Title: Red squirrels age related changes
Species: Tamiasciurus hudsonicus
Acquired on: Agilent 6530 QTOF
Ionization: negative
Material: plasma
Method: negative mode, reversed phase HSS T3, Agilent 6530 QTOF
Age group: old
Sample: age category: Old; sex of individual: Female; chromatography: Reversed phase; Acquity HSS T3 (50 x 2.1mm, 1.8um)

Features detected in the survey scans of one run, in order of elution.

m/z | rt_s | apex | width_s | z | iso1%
288.877 | 73 | 4.4e3 | 6 | - | -
196.022 | 73 | 4.3e3 | 7 | 1 | 17
240.046 | 73 | 3.2e3 | 7 | - | -
257.076 | 73 | 2.5e3 | 4 | - | -
164.012 | 73 | 2.5e3 | 7 | - | -
187.992 | 73 | 2.3e3 | 7 | - | -
269.080 | 73 | 2.0e3 | 7 | - | -
185.994 | 73 | 5.2e3 | 8 | - | -
372.104 | 73 | 4.9e3 | 6 | 1 | 16
396.115 | 73 | 2.9e3 | 6 | - | -
255.822 | 75 | 2.1e3 | 16 | - | -
115.003 | 76 | 9.2e3 | 5 | 1 | 5
193.019 | 76 | 1.5e3 | 9 | - | -
187.007 | 77 | 1.8e3 | 6 | - | -
270.977 | 77 | 1.6e3 | 4 | - | -
125.022 | 77 | 3.2e3 | 9 | - | -
155.015 | 77 | 2.5e3 | 6 | - | -
169.047 | 77 | 1.9e3 | 6 | - | -
171.040 | 77 | 1.7e3 | 5 | - | -
160.061 | 78 | 3.1e3 | 3 | - | -
219.075 | 78 | 1.7e3 | 3 | - | -
158.081 | 78 | 2.5e3 | 8 | - | -
176.976 | 78 | 1.8e3 | 13 | - | -
202.050 | 79 | 2.1e3 | 6 | - | -
61.989 | 79 | 2.1e3 | 8 | - | -
188.056 | 80 | 2.4e3 | 4 | - | -
360.128 | 80 | 1.9e3 | 4 | - | -
238.025 | 80 | 7.9e3 | 6 | 1 | 15
216.043 | 80 | 5.1e3 | 6 | - | -
300.016 | 80 | 4.7e3 | 7 | - | -
320.075 | 80 | 3.8e3 | 4 | - | -
191.021 | 80 | 3.5e3 | 14 | - | -
441.080 | 80 | 2.2e3 | 5 | - | -
342.056 | 80 | 2.1e3 | 6 | - | -
218.042 | 80 | 2.0e3 | 4 | - | -
73.030 | 81 | 6.1e3 | 5 | - | -
136.992 | 81 | 5.5e3 | 6 | - | -
306.056 | 81 | 4.4e3 | 7 | - | -
174.976 | 81 | 3.9e3 | 13 | - | -
185.007 | 81 | 2.7e3 | 8 | - | -
205.036 | 81 | 2.2e3 | 5 | - | -
385.102 | 81 | 1.9e3 | 7 | 1 | 29
257.035 | 81 | 1.9e3 | 5 | - | -
229.032 | 81 | 1.6e3 | 13 | - | -
470.129 | 81 | 1.5e3 | 6 | 1 | 39
407.085 | 81 | 1.6e3 | 5 | - | -
230.995 | 82 | 2.1e3 | 6 | - | -
306.979 | 82 | 1.8e3 | 5 | - | -
333.094 | 83 | 3.7e3 | 6 | - | -
341.029 | 83 | 3.3e3 | 7 | - | -
379.088 | 83 | 2.1e3 | 11 | - | -
161.045 | 84 | 4.6e3 | 7 | - | -
260.029 | 84 | 2.3e3 | 3 | - | -
347.109 | 85 | 2.2e3 | 3 | - | -
274.085 | 85 | 1.8e3 | 9 | - | -
255.059 | 85 | 1.6e3 | 7 | - | -
357.098 | 85 | 1.5e3 | 18 | - | -
147.028 | 86 | 4.4e3 | 5 | - | -
393.102 | 87 | 4.0e3 | 12 | - | -
257.818 | 87 | 2.2e3 | 10 | - | -
222.989 | 87 | 5.1e3 | 10 | - | -
227.075 | 87 | 3.2e3 | 5 | - | -
162.995 | 87 | 3.1e3 | 11 | - | -
200.058 | 87 | 1.6e3 | 8 | - | -
130.050 | 88 | 8.2e3 | 9 | - | -
160.998 | 88 | 7.9e3 | 11 | - | -
164.835 | 90 | 4.2e3 | 25 | - | -
145.057 | 91 | 3.4e3 | 8 | - | -
308.080 | 91 | 4.3e3 | 15 | - | -
191.023 | 91 | 3.2e3 | 12 | - | -
292.926 | 91 | 2.7e3 | 15 | - | -
351.077 | 91 | 1.6e3 | 11 | - | -
389.187 | 92 | 4.8e3 | 6 | 1 | 23
255.960 | 92 | 4.5e3 | 11 | - | -
290.930 | 92 | 2.9e3 | 13 | - | -
257.957 | 92 | 2.7e3 | 13 | - | -
228.054 | 92 | 2.7e3 | 5 | - | -
231.050 | 92 | 2.4e3 | 4 | - | -
165.026 | 92 | 1.5e3 | 2 | - | -
172.053 | 92 | 1.5e3 | 4 | - | -
243.067 | 92 | 9.7e3 | 10 | - | -
256.115 | 92 | 7.3e3 | 8 | - | -
253.092 | 92 | 4.8e3 | 10 | - | -
73.030 | 92 | 3.4e3 | 5 | - | -
231.046 | 92 | 2.5e3 | 9 | - | -
139.016 | 92 | 1.9e3 | 10 | - | -
338.182 | 92 | 1.9e3 | 6 | - | -
576.284 | 92 | 1.5e3 | 5 | - | -
217.033 | 93 | 5.0e3 | 13 | - | -
283.103 | 93 | 2.7e3 | 10 | - | -
173.042 | 93 | 1.6e3 | 9 | - | -
129.020 | 93 | 1.6e3 | 10 | - | -
245.061 | 93 | 4.2e3 | 8 | - | -
162.048 | 93 | 2.2e3 | 10 | - | -
239.021 | 93 | 1.9e3 | 8 | - | -
318.078 | 93 | 1.7e3 | 8 | - | -
210.088 | 94 | 2.8e3 | 7 | - | -
359.099 | 94 | 1.7e3 | 5 | - | -
143.035 | 94 | 1.5e3 | 6 | - | -
242.098 | 95 | 1.9e3 | 17 | - | -
266.058 | 95 | 1.8e3 | 10 | - | -
165.036 | 96 | 2.8e3 | 11 | - | -
462.240 | 96 | 2.7e3 | 5 | 1 | 27
133.050 | 96 | 2.3e3 | 13 | - | -
265.989 | 96 | 1.6e3 | 11 | - | -
188.047 | 97 | 4.5e3 | 10 | - | -
283.162 | 97 | 4.4e3 | 9 | 1 | 14
177.075 | 97 | 2.3e3 | 13 | - | -
547.329 | 97 | 2.2e3 | 9 | - | -
199.073 | 97 | 1.5e3 | 9 | - | -
361.105 | 97 | 1.5e3 | 10 | - | -
157.048 | 97 | 1.5e3 | 5 | - | -
113.021 | 97 | 3.0e3 | 5 | - | -
181.061 | 97 | 2.9e3 | 9 | - | -
307.050 | 97 | 2.4e3 | 9 | - | -
475.167 | 97 | 2.0e3 | 5 | - | -
147.065 | 98 | 7.5e3 | 13 | 1 | 11
226.074 | 98 | 2.4e3 | 10 | - | -
173.045 | 98 | 2.1e3 | 15 | - | -
175.059 | 98 | 1.6e3 | 5 | - | -
420.149 | 98 | 1.5e3 | 12 | - | -
154.014 | 99 | 1.5e3 | 10 | - | -
244.043 | 102 | 1.5e3 | 4 | - | -
187.025 | 103 | 1.8e3 | 9 | - | -
227.067 | 103 | 1.6e3 | 15 | - | -
199.804 | 103 | 1.5e3 | 27 | - | -
128.054 | 103 | 3.5e3 | 10 | - | -
273.072 | 103 | 3.4e3 | 9 | 1 | 16
195.810 | 103 | 2.8e3 | 26 | - | -
197.807 | 104 | 3.0e3 | 26 | - | -
229.902 | 104 | 1.7e3 | 9 | - | -
103.040 | 104 | 9.9e3 | 9 | - | -
255.822 | 105 | 5.0e3 | 47 | - | -
227.904 | 106 | 2.8e3 | 9 | - | -
259.817 | 106 | 1.8e3 | 8 | - | -
312.095 | 108 | 3.7e3 | 10 | - | -
229.068 | 108 | 1.8e3 | 9 | - | -
302.066 | 109 | 4.8e3 | 11 | - | -
475.169 | 109 | 2.9e3 | 5 | - | -
208.090 | 109 | 2.4e3 | 4 | - | -
371.121 | 109 | 8.1e3 | 7 | 1 | 21
393.102 | 109 | 5.4e3 | 9 | 1 | 24
219.077 | 109 | 5.2e3 | 10 | 1 | 24
203.056 | 111 | 4.1e3 | 5 | - | -
308.081 | 111 | 3.7e3 | 9 | - | -
282.084 | 112 | 8.5e3 | 6 | 1 | 15
403.049 | 112 | 2.8e3 | 10 | 1 | 16
429.913 | 112 | 2.3e3 | 5 | - | -
318.061 | 112 | 2.0e3 | 7 | - | -
96.960 | 112 | 8.9e3 | 14 | - | -
387.022 | 112 | 6.3e3 | 11 | 1 | 16
593.113 | 112 | 5.0e3 | 5 | 1 | 30
550.166 | 112 | 4.5e3 | 4 | 1 | 26
825.218 | 112 | 4.1e3 | 3 | 1 | 39
586.141 | 112 | 2.8e3 | 4 | 1 | 28
428.126 | 112 | 2.6e3 | 6 | 1 | 26
379.083 | 112 | 2.4e3 | 12 | - | -
571.130 | 112 | 2.3e3 | 4 | - | -
625.123 | 112 | 2.3e3 | 5 | 1 | 27
847.200 | 112 | 2.1e3 | 4 | 1 | 41
397.031 | 112 | 2.0e3 | 6 | 1 | 23
655.103 | 112 | 1.8e3 | 5 | - | -
615.095 | 113 | 3.6e3 | 6 | 1 | 28
357.100 | 113 | 2.8e3 | 10 | - | -
427.915 | 113 | 2.2e3 | 6 | - | -
419.083 | 113 | 1.5e3 | 4 | - | -
197.055 | 114 | 2.1e3 | 5 | - | -
257.819 | 114 | 4.7e3 | 47 | - | -
228.036 | 114 | 1.7e3 | 4 | - | -
160.044 | 115 | 9.6e3 | 9 | - | -
259.816 | 115 | 1.7e3 | 35 | - | -
292.140 | 116 | 1.8e3 | 13 | - | -
146.981 | 117 | 1.6e3 | 22 | - | -
157.013 | 117 | 2.6e3 | 22 | - | -
190.928 | 120 | 1.7e3 | 22 | - | -
164.942 | 121 | 2.7e3 | 28 | - | -
205.839 | 124 | 2.2e3 | 34 | - | -
225.059 | 126 | 1.5e3 | 7 | - | -
199.022 | 127 | 1.6e3 | 5 | - | -
203.055 | 127 | 4.4e3 | 5 | - | -
251.078 | 128 | 2.1e3 | 6 | - | -
145.051 | 128 | 7.6e3 | 6 | - | -
147.065 | 130 | 2.3e3 | 8 | - | -
235.073 | 130 | 2.1e3 | 9 | - | -
275.066 | 131 | 1.5e3 | 6 | - | -
142.051 | 132 | 1.0e4 | 5 | 1 | 9
207.076 | 134 | 6.0e3 | 9 | 1 | 13
190.051 | 134 | 2.8e3 | 9 | - | -
275.063 | 134 | 1.9e3 | 8 | - | -
178.977 | 135 | 1.7e3 | 39 | - | -
171.065 | 136 | 1.5e3 | 10 | - | -
117.055 | 137 | 6.4e3 | 8 | 1 | 8
172.999 | 137 | 3.1e3 | 12 | - | -
116.044 | 139 | 4.8e3 | 13 | - | -
174.992 | 140 | 1.7e3 | 9 | - | -
253.069 | 140 | 1.5e3 | 8 | - | -
183.027 | 140 | 5.8e3 | 13 | - | -
240.913 | 141 | 1.5e3 | 14 | - | -
283.068 | 141 | 6.1e3 | 5 | 1 | 13
190.927 | 143 | 1.7e3 | 16 | - | -
